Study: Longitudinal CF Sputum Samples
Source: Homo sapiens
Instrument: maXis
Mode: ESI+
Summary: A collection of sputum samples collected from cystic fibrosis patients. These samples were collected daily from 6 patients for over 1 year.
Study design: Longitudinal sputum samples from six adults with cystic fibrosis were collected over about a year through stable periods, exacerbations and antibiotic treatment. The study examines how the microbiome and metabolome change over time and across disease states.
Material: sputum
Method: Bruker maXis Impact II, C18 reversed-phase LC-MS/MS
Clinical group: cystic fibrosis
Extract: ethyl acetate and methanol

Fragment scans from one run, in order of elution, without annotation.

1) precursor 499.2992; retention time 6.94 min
strong (>30%): 104.1072 184.0761 443.2542 459.2505
medium (5-30%): 86.0918 109.1040 266.2834 290.1623 313.2689 342.1839 360.1584 361.2737 433.1992 441.2397 444.2543 451.2071 477.7802 496.3397

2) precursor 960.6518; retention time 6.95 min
strong (>30%): 480.3428 522.3544 523.3541
medium (5-30%): 104.1051 184.0719 438.2988 481.3474 482.3586 524.3558 544.3383
weak (<5%): 483.3673 504.3448

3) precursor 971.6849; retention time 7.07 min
strong (>30%): 508.3767 509.3755
medium (5-30%): 365.3050 464.3156 506.3282 508.2903 510.3542 511.3583
weak (<5%): 507.3324 530.3561

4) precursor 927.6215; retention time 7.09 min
strong (>30%): 464.3130 465.3161
medium (5-30%): 292.2990 310.3135 466.3242 469.3076 530.3517
weak (<5%): 109.0965 544.2555 925.5141

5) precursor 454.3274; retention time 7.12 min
strong (>30%): 280.2981 281.3021
medium (5-30%): 154.9473 298.3056 378.2704
weak (<5%): 299.3148 434.2921 435.2520

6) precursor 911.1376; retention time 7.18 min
strong (>30%): 283.0182 909.5449
medium (5-30%): 283.0595 284.0165 315.1809 358.1750 384.1489 464.3030 471.2648 550.3590 629.5455 630.5463 631.5540 655.5648 685.0606 832.9981 867.9977 911.1261

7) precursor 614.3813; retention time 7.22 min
strong (>30%): 138.0521 168.0665 204.0884 264.2673 366.1378 504.5094 520.5043
medium (5-30%): 139.0561 144.0660 155.0132 186.0776 187.0825 265.2673 282.2840 422.6931 502.4978 520.8078 521.5093

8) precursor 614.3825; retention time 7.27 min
strong (>30%): 138.0530 168.0658 204.0876 264.2670 366.1368 520.5042
medium (5-30%): 136.0741 139.0543 169.0725 181.0717 184.0729 186.0763 265.2734 282.2769 283.2856 502.4968 521.5063 522.5225

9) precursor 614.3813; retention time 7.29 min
strong (>30%): 138.0551 168.0638 204.0859 264.2674 366.1396 520.5082 521.5110
medium (5-30%): 139.0571 186.0757 265.2704 267.1208 367.1392 394.0396 488.7146 490.5008 502.4991 503.4983 536.3013

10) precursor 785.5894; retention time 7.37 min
strong (>30%): 184.0717
medium (5-30%): 185.0744 603.5341 604.5366 605.5463

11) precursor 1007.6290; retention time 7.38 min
strong (>30%): 482.3217 524.3678
medium (5-30%): 184.0740 341.3033 342.3069 421.2796 464.3126 483.3275 504.3024 525.3735 526.2968
weak (<5%): 484.3334 526.3727

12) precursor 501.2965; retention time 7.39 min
strong (>30%): 461.2617
medium (5-30%): 341.3026 361.2740 363.2888 443.2528 462.2675 495.2447

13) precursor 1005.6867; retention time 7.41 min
strong (>30%): 524.3701
medium (5-30%): 482.3209 525.3729 526.3775

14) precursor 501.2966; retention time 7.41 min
strong (>30%): 461.2625
medium (5-30%): 164.0086 165.1620 195.0066 197.1257 341.3037 361.2744 363.2855 378.1570 443.2515 461.3128 462.2718
weak (<5%): 119.0840 153.1288 187.1469 313.2801 337.2726 496.2713

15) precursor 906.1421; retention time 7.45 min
strong (>30%): 627.5311 629.5458
medium (5-30%): 104.1101 287.2361 382.2691 524.7227 546.3493 627.4717 628.5384 630.5510 631.5582 778.8941 784.6979 844.4756 902.5214 902.6846 903.5674 906.1368

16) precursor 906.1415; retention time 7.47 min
strong (>30%): 627.5360 629.5508
medium (5-30%): 104.1051 129.1025 184.0694 261.0914 341.3123 487.2935 628.5446 630.5522 630.6003 631.5627 632.5696 642.5529 878.0971 902.6910 903.5143 906.1510

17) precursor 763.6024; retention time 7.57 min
strong (>30%): 184.0730
medium (5-30%): 185.0758 577.5198 578.5170
weak (<5%): 124.9982 186.0736

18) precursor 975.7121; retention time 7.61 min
strong (>30%): 510.3891
medium (5-30%): 466.3279 508.3767 509.3790 511.3969 512.3943

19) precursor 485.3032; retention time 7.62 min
strong (>30%): 445.2675
medium (5-30%): 176.9920 294.3159 312.3262 341.3012 342.3078 365.2979 427.2522 446.2721 479.2370
weak (<5%): 456.7946 461.2378 462.2367

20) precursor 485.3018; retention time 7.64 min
strong (>30%): 445.2677
medium (5-30%): 176.9886 195.0017 341.3088 365.3030 427.2569
weak (<5%): 124.0185 145.9980 299.0605 312.3288 315.2691 354.3145

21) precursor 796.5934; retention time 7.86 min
strong (>30%): 184.0724
medium (5-30%): 86.0921 204.0816 366.1355 520.5029 605.5538 606.5498 607.5538 608.5483 655.5670 656.5718 657.5726 728.0625 737.5471 794.5872
weak (<5%): 155.0826 355.2999 792.5699

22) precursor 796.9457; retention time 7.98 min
strong (>30%): 184.0719
medium (5-30%): 204.0860 366.1391 520.5143 608.5490 655.5684 656.5718 794.5952
weak (<5%): 138.0542 793.6105

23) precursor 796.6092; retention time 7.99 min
strong (>30%): 184.0727 366.1399
medium (5-30%): 138.0550 168.0686 204.0832 367.1459 520.5226 607.5606 655.5685 656.5591 657.5807 794.6094 796.6165
weak (<5%): 185.0797 361.2770

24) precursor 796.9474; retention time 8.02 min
strong (>30%): 184.0718 366.1399
medium (5-30%): 168.0630 185.0740 204.0892 520.5049 521.5078 607.5556 608.5576 655.5627 656.5607 793.5856 794.6055
weak (<5%): 126.0548 731.2654

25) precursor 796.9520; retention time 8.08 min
strong (>30%): 184.0723
medium (5-30%): 168.0617 204.0833 366.1415 520.5260 521.5182 655.5665 794.6051
weak (<5%): 205.0881 361.2741 367.1449

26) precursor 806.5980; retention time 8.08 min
strong (>30%): 184.0728
medium (5-30%): 185.0756 186.0757 361.2715
weak (<5%): 389.3058 605.5433

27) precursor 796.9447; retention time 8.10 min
strong (>30%): 184.0728 366.1400
medium (5-30%): 138.0553 168.0630 185.0761 204.0884 520.5074 606.5504 608.5568 655.5605 656.5725 793.6058 794.6097
weak (<5%): 521.5186 654.5694

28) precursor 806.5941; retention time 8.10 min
strong (>30%): 184.0724
medium (5-30%): 146.9832 185.0767 361.2698 389.3038 446.3326 751.5187 802.6709
weak (<5%): 125.0000

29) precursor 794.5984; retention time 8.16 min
strong (>30%): 184.0734 605.5499 606.5541
medium (5-30%): 185.0756 186.0761 265.2505 352.2834 366.1369 607.5594 608.5522 735.5356 790.6192
weak (<5%): 264.2639 341.3132 342.3093 353.2851 655.5660 737.5479

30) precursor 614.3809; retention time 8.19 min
strong (>30%): 138.0539 168.0640 204.0866 264.2670 520.5056
medium (5-30%): 126.0539 139.0574 144.0642 186.0767 252.2681 265.2690 282.2821 366.1407 367.1385 490.4939 502.4970 504.5145 521.5122

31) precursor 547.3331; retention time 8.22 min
strong (>30%): 375.1723
medium (5-30%): 104.1116 119.0803 137.0942 165.0905 263.0477 319.1082 320.1424 376.1726 393.1755 431.2309 447.3315 449.2487 487.3043 509.2826
weak (<5%): 428.3755 432.2377

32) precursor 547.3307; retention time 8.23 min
strong (>30%): 375.1717
medium (5-30%): 135.0805 165.0919 184.0759 263.0490 319.1127 320.1165 376.1746 393.2622 431.2343 432.2343 487.2958 488.2963 506.4156
weak (<5%): 179.1191 281.0496 336.1919 337.1167

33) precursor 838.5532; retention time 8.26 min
strong (>30%): 184.0726
medium (5-30%): 298.2015 400.2924 509.2762 510.2821 557.3785 577.5117 578.5230 651.5251 653.5475 654.5567 655.5669 656.5690 776.5912 778.5933 835.6682 836.5651 836.6591

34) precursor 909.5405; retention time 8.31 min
strong (>30%): 184.0713 283.0186 629.5483 909.5474
medium (5-30%): 121.1054 163.1419 272.2130 301.0493 337.2839 341.3008 421.2713 461.2106 627.5333 628.5345 630.5466 630.5855 631.5461 651.5313

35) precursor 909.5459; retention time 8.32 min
strong (>30%): 184.0718 283.0174 629.5499 630.5660 909.5430
medium (5-30%): 203.0520 427.2516 623.3137 627.5402 628.5319 631.5589 649.5188 650.5145 653.5052 735.4109 781.4039 906.7248 907.7582

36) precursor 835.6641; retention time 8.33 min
strong (>30%): 184.0733 577.5148 653.5493
medium (5-30%): 143.0084 207.9966 361.2885 362.2848 387.2892 389.2993 509.2665 651.5286 652.5963 655.5573 747.4998 776.5859 777.5458 777.5852 835.6766

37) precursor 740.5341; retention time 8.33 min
strong (>30%): 184.0710 599.5054 603.5347
medium (5-30%): 95.0734 120.9646 239.2337 265.2487 308.2948 319.3069 337.2736 361.2719 378.2722 556.5016 599.5517 600.5040 600.5428 697.4796 738.5193

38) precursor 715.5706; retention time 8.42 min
strong (>30%): 184.0719 577.5182
medium (5-30%): 337.2773 339.2885 378.2769 578.5170

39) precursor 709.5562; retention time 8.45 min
strong (>30%): 184.0727 353.2649 379.2809
medium (5-30%): 185.0773 186.0783 219.1724 354.2690 380.2852
weak (<5%): 146.9773 377.3018 397.2757 528.4797 565.5540 566.5715 652.4652

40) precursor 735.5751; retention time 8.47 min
strong (>30%): 184.0721 379.2814
medium (5-30%): 380.2841
weak (<5%): 591.5673

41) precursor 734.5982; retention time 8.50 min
strong (>30%): 184.0727
medium (5-30%): 185.0734 308.2973 339.2893 340.2895 341.2970 392.2903 590.5601 591.5683 592.5709 734.6005
weak (<5%): 732.5458

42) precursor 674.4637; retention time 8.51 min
strong (>30%): 184.0724 267.1221 323.1861 415.1713 527.2981
medium (5-30%): 163.1187 268.1205 324.1939 416.1763 433.1876 434.1827 435.2053 471.2362 472.2476 489.2490 490.2505 528.2999 545.3075

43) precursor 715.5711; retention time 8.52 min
strong (>30%): 184.0728 577.5159
medium (5-30%): 337.2716 339.2924 578.5173

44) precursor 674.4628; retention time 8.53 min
strong (>30%): 184.0751 267.1231 323.1845 415.1747 433.1841 527.3011
medium (5-30%): 219.1752 268.1235 324.1880 379.2470 416.1703 471.2349 472.2305 489.2451 490.2570 528.3007 545.3146 546.3110

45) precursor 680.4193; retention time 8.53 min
strong (>30%): 184.0718 680.4215
medium (5-30%): 185.0752 472.2422 663.4456 677.3920
weak (<5%): 86.0973 219.1717 284.2869 366.1342 434.1850 439.1968 477.3156 495.3986 496.4347 537.5153 538.5182 551.3342

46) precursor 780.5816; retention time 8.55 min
strong (>30%): 184.0725 389.3034
medium (5-30%): 146.9811 337.2719 361.2729 597.4846 639.5712 721.4819 722.4799
weak (<5%): 185.0777 363.2919 390.3061 392.2882

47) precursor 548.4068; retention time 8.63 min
strong (>30%): 374.3780 375.3799 392.3879
medium (5-30%): 98.9876 111.1186 119.0844 123.1227 140.1133 155.0069 165.0876 173.0181 184.0729 235.1652 310.3086 376.3759 393.3876 473.3607 528.3680

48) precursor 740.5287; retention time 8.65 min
strong (>30%): 184.0728 599.5049 603.5355
medium (5-30%): 109.1022 146.9776 201.1071 203.1790 308.2970 313.2707 336.1530 337.2768 339.2868 367.2883 600.5051 600.5447 605.5574 681.4872 683.5161

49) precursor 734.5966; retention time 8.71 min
strong (>30%): 184.0726 339.2890
medium (5-30%): 185.0760 308.3004 340.2935 590.5484 591.5642 592.5725
weak (<5%): 124.9980 392.2851 393.2945 732.5583

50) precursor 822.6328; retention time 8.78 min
strong (>30%): 184.0731
medium (5-30%): 763.5592 764.5639 822.6317
weak (<5%): 146.9805 761.5468 765.5716 820.6189

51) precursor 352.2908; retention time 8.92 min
strong (>30%): 184.0714 264.2707
medium (5-30%): 124.9965 185.0799 265.2735
weak (<5%): 86.0959 256.2716

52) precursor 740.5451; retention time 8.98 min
strong (>30%): 184.0738 603.5298
medium (5-30%): 109.1041 123.1163 162.9555 203.1791 313.2682 337.2706 363.2830 537.5004 599.4983 599.5386 600.4950 601.5039 679.4755 683.4980 684.5071 738.5422

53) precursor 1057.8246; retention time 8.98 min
strong (>30%): 725.5549 726.5572
medium (5-30%): 666.4965 667.4794

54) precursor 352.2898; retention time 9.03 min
strong (>30%): 184.0726 264.2693
medium (5-30%): 124.9975 185.0719 265.2655
weak (<5%): 81.0534 86.0987 152.1463

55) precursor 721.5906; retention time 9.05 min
strong (>30%): 184.0727 542.4886 666.4811
medium (5-30%): 146.9809 185.0762 577.5149 578.5223
weak (<5%): 543.4895

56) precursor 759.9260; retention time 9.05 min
strong (>30%): 184.0727
medium (5-30%): 615.5638 756.5545 757.5588
weak (<5%): 185.0774

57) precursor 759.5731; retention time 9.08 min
strong (>30%): 184.0729
medium (5-30%): 756.5552 757.5562 759.5722
weak (<5%): 185.0764 337.2737

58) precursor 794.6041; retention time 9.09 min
strong (>30%): 184.0725
medium (5-30%): 185.0749 605.5490 606.5510 737.5479 794.6035

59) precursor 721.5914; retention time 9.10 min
strong (>30%): 184.0728 542.4882 666.4808
medium (5-30%): 185.0760 577.5193 578.5190
weak (<5%): 146.9807

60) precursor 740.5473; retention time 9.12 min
strong (>30%): 184.0722 603.5336
medium (5-30%): 109.1005 146.9783 185.0771 599.5045 600.4995 682.4561 738.5480
weak (<5%): 279.2644 308.2984 337.2705 363.2834
